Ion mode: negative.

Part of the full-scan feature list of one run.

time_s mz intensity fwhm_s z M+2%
257 1312.205 1.3e2 6 1 -
257 797.012 1.1e2 6 - -
257 699.082 1.1e2 6 - -
257 1317.208 1.1e2 5 - -
257 715.043 1.0e2 4 - -
257 1242.256 9.8e1 5 - -
257 825.100 9.8e1 4 - -
257 607.135 7.7e1 7 - -
257 661.149 5.4e1 6 - -
258 1217.333 1.6e3 3 1 -
258 698.077 1.2e2 8 - -
258 793.987 6.0e1 5 - -
259 623.168 8.0e3 4 1 8
259 771.092 5.6e2 4 - -
259 769.063 2.6e2 6 - -
259 725.088 1.7e2 3 - -
259 763.059 1.3e2 5 - -
259 676.081 1.1e2 5 - -
259 764.071 1.0e2 5 - -
260 739.213 4.9e2 6 - -
260 841.164 2.9e1 4 - -
261 609.150 1.5e3 3 1 11
261 757.048 4.4e1 8 - -
262 755.041 6.2e1 8 - -
262 752.042 4.7e1 4 - -
263 402.092 3.6e2 3 - -
264 164.897 4.0e1 10 - -
264 769.234 2.5e1 5 - -
265 723.223 9.4e1 3 - -
265 492.113 3.2e1 13 - -
265 246.938 2.5e1 12 - -
267 156.896 6.0e1 15 - -
268 162.894 9.3e1 17 - -
268 159.894 5.3e1 17 - -
268 161.893 3.7e1 6 - -
268 158.894 3.5e1 15 - -
268 146.899 3.2e1 13 - -
269 477.066 9.2e2 3 1 16
269 447.053 1.2e2 3 - -
269 248.937 2.9e1 8 - -
